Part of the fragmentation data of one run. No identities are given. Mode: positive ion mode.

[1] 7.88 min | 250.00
[51.023,180]|[53.039,362]|[55.055,157]
[59.061,1000]|[65.039,480]|[67.054,159]
[70.065,164]|[77.041,302]|[79.059,292]
[80.054,251]|[84.087,266]|[89.045,254]
[91.059,573]|[93.062,144]|[94.069,199]
[95.053,340]|[103.057,190]|[105.046,240]
[106.066,160]|[115.054,651]|[117.057,199]
[128.062,326]|[130.065,251]|[144.081,277]
[152.071,196]|[192.102,142]|[202.086,771]
[216.102,717]

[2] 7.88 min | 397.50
[53.039,51]|[55.018,41]|[55.055,78]
[59.061,1000]|[65.039,52]|[67.054,61]
[68.050,44]|[70.065,63]|[79.059,102]
[80.054,67]|[81.077,45]|[82.073,37]
[83.057,40]|[83.093,41]|[84.088,53]
[86.042,86]|[91.059,144]|[94.069,49]
[95.053,65]|[96.049,51]|[100.116,209]
[103.057,45]|[105.071,47]|[106.066,37]
[115.054,83]|[128.062,37]|[130.065,50]
[144.081,49]

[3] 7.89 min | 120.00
[50.015,119]|[51.023,88]|[53.039,104]
[55.054,629]|[56.050,81]|[58.065,137]
[60.045,461]|[65.039,106]|[67.054,82]
[70.065,104]|[78.039,169]|[79.059,119]
[80.054,108]|[81.065,84]|[81.077,73]
[83.093,171]|[91.059,201]|[95.053,70]
[95.065,94]|[96.049,1000]|[96.072,155]
[96.085,95]|[97.079,103]|[107.062,76]
[107.074,89]|[110.060,114]|[111.092,121]
[116.049,157]

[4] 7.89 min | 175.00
[51.023,359]|[53.039,289]|[63.023,205]
[65.039,531]|[77.041,262]|[79.059,323]
[80.054,284]|[81.077,247]|[89.045,281]
[91.059,515]|[93.074,230]|[94.069,211]
[95.053,307]|[97.068,184]|[98.979,236]
[105.046,179]|[105.071,213]|[106.066,191]
[115.054,438]|[120.081,1000]|[124.076,225]
[128.062,206]|[130.065,208]|[136.076,375]
[148.076,507]|[150.066,615]|[150.091,325]
[162.128,242]

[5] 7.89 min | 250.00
[51.023,186]|[53.039,344]|[55.055,167]
[59.061,1000]|[65.039,475]|[67.054,169]
[70.065,153]|[77.041,334]|[79.059,309]
[80.054,256]|[84.087,236]|[89.045,284]
[91.059,657]|[94.069,219]|[95.053,399]
[103.057,198]|[105.046,254]|[106.066,165]
[115.054,641]|[117.057,201]|[120.081,139]
[128.062,303]|[130.065,250]|[144.081,265]
[152.071,189]|[165.102,142]|[202.086,654]
[216.102,665]

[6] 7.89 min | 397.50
[53.039,53]|[55.018,42]|[55.055,79]
[59.061,1000]|[65.039,47]|[67.054,58]
[68.050,43]|[70.065,58]|[79.059,87]
[80.054,60]|[81.077,43]|[83.057,36]
[83.093,39]|[84.088,49]|[85.046,35]
[86.042,82]|[91.059,128]|[94.069,42]
[95.053,54]|[96.049,43]|[100.116,194]
[103.057,43]|[105.071,44]|[106.066,36]
[115.054,75]|[128.062,35]|[130.065,45]
[144.081,41]

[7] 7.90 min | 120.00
[50.015,149]|[51.023,118]|[53.039,120]
[55.055,622]|[56.050,75]|[58.065,119]
[60.045,511]|[65.039,105]|[67.054,80]
[70.065,106]|[78.039,201]|[79.059,136]
[80.054,119]|[81.065,81]|[81.077,77]
[83.093,168]|[91.059,223]|[95.065,101]
[96.049,1000]|[96.072,161]|[96.085,96]
[97.079,102]|[100.079,73]|[107.062,82]
[107.074,93]|[110.060,120]|[111.092,124]
[116.049,162]

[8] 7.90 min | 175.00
[51.023,380]|[53.039,344]|[63.023,206]
[65.039,538]|[67.054,188]|[77.041,242]
[79.059,312]|[80.054,272]|[81.077,231]
[89.045,279]|[91.059,510]|[93.074,216]
[94.069,181]|[95.053,298]|[97.068,206]
[98.979,218]|[105.046,200]|[105.071,184]
[115.054,402]|[120.081,1000]|[124.076,214]
[128.062,182]|[130.065,186]|[136.076,359]
[148.076,480]|[150.066,576]|[150.091,285]
[162.128,217]

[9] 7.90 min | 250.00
[51.023,178]|[53.039,327]|[55.055,156]
[59.061,1000]|[65.039,422]|[67.054,151]
[70.065,142]|[77.041,295]|[79.059,261]
[80.054,237]|[84.087,231]|[89.045,230]
[91.059,546]|[94.069,168]|[95.053,317]
[103.057,175]|[105.046,208]|[106.066,148]
[115.054,559]|[117.057,169]|[128.062,256]
[130.065,224]|[132.044,132]|[144.081,257]
[152.071,160]|[165.102,150]|[202.086,561]
[216.102,543]

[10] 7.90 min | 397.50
[53.039,56]|[55.018,40]|[55.055,82]
[59.061,1000]|[65.039,48]|[67.054,62]
[68.050,41]|[70.065,57]|[79.059,97]
[80.054,61]|[81.077,46]|[83.057,39]
[83.093,37]|[84.087,54]|[86.042,90]
[91.059,132]|[93.074,37]|[94.069,49]
[95.053,63]|[96.049,48]|[100.116,197]
[103.057,45]|[105.071,43]|[106.066,38]
[115.054,77]|[128.062,38]|[130.065,49]
[144.081,42]

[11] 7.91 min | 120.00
[50.015,112]|[51.023,98]|[53.039,112]
[55.055,603]|[56.050,74]|[58.065,119]
[60.045,431]|[65.039,105]|[67.054,90]
[70.065,94]|[78.039,193]|[79.059,125]
[80.054,106]|[81.065,81]|[81.077,74]
[83.093,177]|[91.059,207]|[95.053,72]
[95.065,95]|[96.049,1000]|[96.072,153]
[96.085,92]|[97.079,94]|[107.062,69]
[107.074,84]|[110.060,107]|[111.092,106]
[116.049,192]

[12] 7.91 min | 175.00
[51.023,336]|[53.039,300]|[63.023,209]
[65.039,519]|[67.054,188]|[77.041,230]
[79.059,321]|[80.054,263]|[81.077,234]
[89.045,267]|[91.059,535]|[93.074,228]
[95.053,313]|[95.090,190]|[97.068,182]
[98.979,232]|[105.046,189]|[105.071,204]
[106.066,185]|[115.054,365]|[120.081,1000]
[124.076,216]|[130.065,181]|[136.076,363]
[148.076,493]|[150.066,582]|[150.091,280]
[162.128,217]

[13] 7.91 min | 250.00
[51.023,182]|[53.039,354]|[55.055,157]
[59.061,1000]|[65.039,442]|[67.054,160]
[70.065,138]|[77.041,295]|[79.059,268]
[80.054,256]|[84.087,234]|[89.045,228]
[91.059,580]|[93.074,143]|[94.069,183]
[95.053,340]|[103.057,158]|[105.046,208]
[106.066,150]|[115.054,544]|[117.057,202]
[128.062,257]|[130.065,223]|[144.081,255]
[152.071,175]|[165.102,144]|[202.086,532]
[216.102,526]

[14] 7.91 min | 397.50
[53.039,48]|[55.018,43]|[55.055,75]
[59.061,1000]|[65.039,47]|[67.054,61]
[68.050,42]|[70.065,60]|[79.059,99]
[80.054,64]|[81.077,46]|[83.057,42]
[83.093,38]|[84.088,53]|[86.042,89]
[91.059,132]|[93.074,37]|[94.069,47]
[95.053,64]|[96.049,50]|[100.116,211]
[103.057,46]|[105.071,48]|[106.066,40]
[115.054,85]|[128.062,42]|[130.065,52]
[144.081,48]

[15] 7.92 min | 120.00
[50.015,127]|[51.023,106]|[53.039,96]
[55.055,551]|[56.050,67]|[58.065,119]
[60.045,408]|[63.023,66]|[65.039,105]
[67.054,83]|[70.065,86]|[78.039,177]
[79.059,131]|[80.054,100]|[81.065,80]
[81.077,64]|[83.093,148]|[91.059,206]
[95.053,67]|[95.065,90]|[96.049,1000]
[96.072,157]|[96.085,92]|[97.079,108]
[107.074,98]|[110.060,106]|[111.092,109]
[116.049,182]

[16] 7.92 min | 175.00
[51.023,408]|[53.039,369]|[55.055,209]
[63.023,243]|[65.039,597]|[67.054,241]
[70.065,229]|[77.041,291]|[79.059,363]
[80.054,314]|[81.077,264]|[89.045,300]
[91.059,634]|[93.074,291]|[95.053,363]
[95.090,234]|[97.068,236]|[98.979,302]
[105.071,246]|[106.066,247]|[115.054,419]
[120.081,1000]|[124.076,249]|[136.076,399]
[148.076,537]|[150.066,695]|[150.091,323]
[162.128,234]

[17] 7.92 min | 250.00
[51.023,188]|[53.039,390]|[55.055,176]
[59.061,1000]|[65.039,471]|[67.054,169]
[70.065,139]|[77.041,319]|[79.059,323]
[80.054,258]|[84.087,231]|[89.045,253]
[91.059,632]|[94.069,199]|[95.053,347]
[103.057,192]|[105.046,261]|[106.066,155]
[115.054,543]|[117.057,188]|[128.062,260]
[130.065,210]|[132.044,140]|[144.081,230]
[152.071,145]|[165.102,146]|[202.086,399]
[216.102,449]

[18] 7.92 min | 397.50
[53.039,55]|[55.018,48]|[55.055,77]
[56.050,37]|[59.061,1000]|[65.039,48]
[67.054,63]|[68.050,43]|[70.065,59]
[79.059,98]|[80.054,62]|[81.077,51]
[82.073,37]|[84.088,55]|[86.042,84]
[91.059,137]|[93.074,38]|[94.069,47]
[95.053,58]|[96.049,49]|[100.116,175]
[103.057,44]|[105.071,45]|[106.066,38]
[115.054,80]|[128.062,37]|[130.065,46]
[144.081,41]

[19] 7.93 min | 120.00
[50.015,138]|[51.023,121]|[53.039,116]
[55.055,548]|[56.050,73]|[58.065,127]
[60.045,448]|[65.039,107]|[67.054,83]
[70.065,75]|[78.039,171]|[79.059,123]
[80.054,110]|[81.065,80]|[81.077,80]
[83.093,159]|[91.059,194]|[95.053,68]
[95.065,90]|[96.049,1000]|[96.073,140]
[96.085,84]|[97.079,78]|[107.062,68]
[107.074,97]|[110.060,108]|[111.092,111]
[116.049,174]

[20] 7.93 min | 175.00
[51.023,439]|[53.039,344]|[55.055,206]
[63.023,218]|[65.039,605]|[67.054,226]
[70.065,222]|[77.041,281]|[79.059,351]
[80.054,333]|[81.077,271]|[89.045,315]
[91.059,591]|[93.074,258]|[95.053,356]
[95.090,229]|[97.068,226]|[98.979,244]
[105.046,229]|[105.071,228]|[115.054,374]
[120.081,1000]|[124.076,225]|[136.076,378]
[148.076,510]|[150.066,631]|[150.091,333]
[162.128,222]

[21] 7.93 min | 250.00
[51.023,188]|[53.039,373]|[55.055,161]
[59.061,1000]|[65.039,464]|[67.054,169]
[77.041,330]|[79.059,326]|[80.054,270]
[84.087,232]|[89.045,267]|[91.059,633]
[93.074,144]|[94.069,187]|[95.053,376]
[103.057,170]|[105.046,253]|[106.066,163]
[115.054,578]|[117.057,181]|[128.062,273]
[130.065,237]|[132.044,153]|[144.081,244]
[152.071,146]|[165.102,167]|[202.086,374]
[216.102,460]

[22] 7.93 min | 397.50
[53.039,48]|[55.018,41]|[55.055,72]
[59.061,1000]|[65.039,46]|[67.054,57]
[68.050,42]|[70.065,56]|[79.059,97]
[80.054,61]|[81.077,51]|[83.057,41]
[84.087,52]|[86.042,92]|[89.066,40]
[91.059,135]|[93.074,38]|[94.069,45]
[95.053,59]|[96.049,47]|[100.116,174]
[103.057,47]|[105.071,45]|[115.054,84]
[128.062,40]|[130.065,49]|[144.081,43]
[184.073,58]

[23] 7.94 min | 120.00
[50.015,135]|[51.023,99]|[53.039,112]
[55.055,594]|[56.050,79]|[58.065,116]
[60.045,458]|[65.039,101]|[67.054,86]
[70.065,97]|[78.039,193]|[79.059,135]
[80.054,106]|[81.065,87]|[81.077,77]
[82.060,68]|[83.093,179]|[91.059,195]
[95.053,70]|[95.065,89]|[96.049,1000]
[96.073,149]|[96.085,100]|[97.079,84]
[107.074,106]|[110.060,103]|[111.092,117]
[116.049,194]

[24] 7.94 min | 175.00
[51.023,418]|[53.039,393]|[63.023,239]
[65.039,614]|[67.054,269]|[70.065,263]
[77.041,289]|[79.059,396]|[80.054,362]
[81.077,330]|[89.045,286]|[91.059,588]
[93.074,313]|[94.069,230]|[95.053,399]
[95.090,265]|[98.100,227]|[98.979,283]
[105.071,249]|[106.066,231]|[115.054,386]
[120.081,1000]|[124.076,264]|[136.076,422]
[148.076,589]|[150.066,729]|[150.091,359]
[162.128,250]

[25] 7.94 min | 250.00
[51.023,195]|[53.039,336]|[55.018,142]
[55.055,160]|[59.061,1000]|[65.039,460]
[67.054,145]|[77.041,291]|[79.059,300]
[80.054,247]|[84.087,218]|[89.045,234]
[91.059,586]|[94.069,175]|[95.053,337]
[103.057,168]|[105.046,223]|[106.066,142]
[115.054,488]|[117.057,178]|[128.062,260]
[130.065,218]|[132.044,150]|[144.081,210]
[165.102,166]|[192.102,136]|[202.086,324]
[216.102,441]

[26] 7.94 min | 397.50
[53.039,51]|[55.018,43]|[55.055,75]
[59.061,1000]|[65.039,47]|[67.054,64]
[68.050,43]|[70.065,58]|[79.059,93]
[80.054,59]|[81.077,48]|[83.057,40]
[84.087,53]|[86.042,81]|[89.066,43]
[91.059,139]|[94.069,43]|[95.053,62]
[96.049,46]|[100.115,151]|[103.057,47]
[105.071,51]|[106.066,39]|[115.054,79]
[128.062,39]|[130.065,46]|[144.081,42]
[184.073,64]

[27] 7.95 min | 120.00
[50.015,122]|[51.023,98]|[53.039,101]
[55.055,545]|[58.065,121]|[60.045,416]
[63.023,70]|[65.039,100]|[67.054,95]
[70.065,94]|[78.039,169]|[79.059,133]
[80.054,113]|[81.065,77]|[81.077,67]
[82.060,75]|[83.093,162]|[91.059,192]
[95.053,77]|[95.065,89]|[96.049,1000]
[96.073,135]|[96.085,92]|[97.079,89]
[107.074,100]|[110.060,95]|[111.092,100]
[116.049,189]

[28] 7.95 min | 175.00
[51.023,460]|[53.039,412]|[55.055,239]
[63.023,247]|[65.039,618]|[67.054,279]
[70.065,274]|[77.041,257]|[79.059,420]
[80.054,352]|[81.077,323]|[89.045,309]
[91.059,625]|[93.074,367]|[94.069,240]
[95.053,396]|[95.090,301]|[97.068,266]
[98.979,320]|[105.071,257]|[106.066,231]
[115.054,404]|[120.081,1000]|[124.076,284]
[136.076,435]|[148.076,575]|[150.066,668]
[150.091,359]

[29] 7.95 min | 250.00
[51.023,207]|[53.039,409]|[55.018,151]
[55.055,161]|[59.061,1000]|[65.039,489]
[67.054,181]|[77.041,339]|[79.059,307]
[80.054,262]|[84.087,205]|[89.045,279]
[91.059,650]|[94.069,191]|[95.053,391]
[103.057,189]|[105.046,264]|[106.066,145]
[115.054,560]|[117.057,191]|[128.062,280]
[130.065,234]|[132.044,168]|[144.081,223]
[152.071,147]|[165.102,175]|[202.086,315]
[216.102,419]

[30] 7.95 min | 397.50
[53.039,48]|[55.018,41]|[55.055,74]
[59.061,1000]|[65.039,44]|[67.054,57]
[68.050,39]|[70.065,55]|[79.059,93]
[80.054,56]|[81.077,47]|[82.073,37]
[83.057,38]|[84.088,50]|[86.042,84]
[89.066,45]|[91.059,134]|[94.069,41]
[95.053,57]|[96.049,44]|[100.116,153]
[103.057,44]|[105.071,45]|[115.054,71]
[128.062,39]|[130.065,44]|[144.081,41]
[184.073,78]

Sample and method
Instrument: Q Exactive HF-X
Run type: standard
Extract: water (water-soluble organic compounds)
Material: urban dust reference material
Study: MCOH LC-Orbitrap HRMS ESI+ WSOC Dataset
Accession: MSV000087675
